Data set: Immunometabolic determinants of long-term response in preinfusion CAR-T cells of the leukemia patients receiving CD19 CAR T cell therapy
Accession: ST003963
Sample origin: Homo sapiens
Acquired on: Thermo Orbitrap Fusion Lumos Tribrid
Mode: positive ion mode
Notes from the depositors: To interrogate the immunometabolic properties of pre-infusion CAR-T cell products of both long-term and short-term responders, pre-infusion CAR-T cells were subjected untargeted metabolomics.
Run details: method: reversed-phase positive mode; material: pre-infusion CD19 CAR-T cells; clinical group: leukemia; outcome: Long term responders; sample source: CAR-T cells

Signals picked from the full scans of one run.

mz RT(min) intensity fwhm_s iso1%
140.082 10.29 2.2e6 4 7
113.071 10.29 1.9e6 3 -
354.337 10.31 8.4e6 3 24
336.326 10.31 4.8e6 3 23
395.363 10.31 1.5e6 3 26
228.196 10.39 4.5e6 4 14
209.154 10.39 2.2e6 4 14
226.180 10.40 6.4e6 4 13
244.191 10.46 2.0e6 3 14
112.087 10.47 4.0e6 2 5
151.098 10.47 3.9e6 4 7
217.120 10.47 3.7e6 2 -
111.092 10.47 3.1e6 2 6
126.102 10.47 2.2e6 6 -
149.082 10.47 2.0e6 6 -
192.124 10.47 1.8e6 2 -
202.109 10.47 1.8e6 17 -
153.113 10.47 1.7e6 6 -
124.087 10.48 3.0e7 8 6
110.071 10.48 3.4e6 31 -
163.098 10.48 2.9e6 6 9
122.071 10.48 2.3e6 8 -
140.082 10.48 1.9e6 6 -
113.071 10.48 1.7e6 3 -
268.246 10.49 2.5e7 8 15
665.500 10.51 7.7e6 5 75
776.232 10.53 2.7e6 6 67
136.062 10.54 2.0e6 11 -
217.120 10.55 1.9e6 2 -
112.087 10.55 1.9e6 3 -
455.335 10.63 3.8e6 4 27
113.071 10.64 1.6e6 10 -
217.120 10.67 4.4e6 2 -
112.087 10.67 2.6e6 3 5
111.092 10.67 2.5e6 2 7
122.071 10.71 2.0e6 6 -
136.062 10.71 1.8e6 22 -
694.521 10.72 8.6e6 6 75
122.096 10.72 2.2e6 14 -
874.785 10.72 2.2e6 16 59
876.800 10.72 2.1e6 6 54
122.096 10.82 2.4e6 5 -
628.195 10.83 3.7e6 4 56
136.087 10.89 2.3e6 2 9
161.082 10.89 1.6e6 2 -
113.071 10.89 1.6e6 6 -
416.352 10.94 1.6e6 4 28
122.096 10.95 2.5e6 3 -
723.542 10.97 4.1e6 6 83
737.547 11.00 1.8e6 8 -
663.454 11.01 1.4e7 8 47
310.311 11.01 4.6e6 4 20
122.071 11.02 2.2e6 4 -
111.092 11.02 1.5e6 11 -
680.480 11.04 2.1e6 8 41
736.543 11.04 3.7e6 8 -
124.087 11.05 3.3e7 6 6
163.098 11.05 3.8e6 7 8
113.071 11.05 2.6e6 4 -
140.082 11.05 2.4e6 6 6
123.079 11.05 1.6e6 6 -
336.326 11.12 1.9e6 3 25
369.352 11.14 1.7e6 7 27
122.071 11.15 1.7e6 7 -
391.284 11.16 2.0e6 4 25
122.096 11.19 2.7e6 6 -
752.563 11.23 3.1e6 9 82
125.090 11.23 1.8e6 6 -
217.120 11.23 1.7e6 2 -
122.071 11.25 2.0e6 12 -
126.102 11.25 1.9e6 4 6
112.087 11.25 1.7e6 15 -
111.092 11.25 1.6e6 4 8
122.096 11.27 2.6e6 6 -
136.062 11.30 1.7e6 28 -
113.071 11.32 2.1e6 2 -
113.071 11.40 1.7e6 6 6
781.584 11.49 2.8e6 8 94
122.071 11.55 2.4e6 5 -
122.071 11.59 1.6e6 3 -
702.214 11.60 3.6e6 4 61
124.087 11.61 2.5e7 3 7
110.071 11.61 3.7e6 53 -
113.071 11.61 2.0e6 3 -
140.082 11.61 1.7e6 2 -
112.087 11.66 1.6e6 7 -
122.096 11.84 2.1e6 17 -
136.062 11.84 2.0e6 22 -
874.786 11.88 6.5e6 8 58
876.800 11.88 6.3e6 8 59
848.770 11.88 2.7e6 8 55
577.519 11.88 2.6e6 10 46
850.784 11.88 2.1e6 8 49
902.816 11.88 2.0e6 7 56
537.536 11.88 1.9e6 9 44
124.087 11.89 7.3e6 4 -
786.601 11.92 9.7e6 11 -
788.616 11.92 8.4e6 11 45
815.700 11.92 4.5e6 10 51
830.749 11.92 2.2e6 13 -
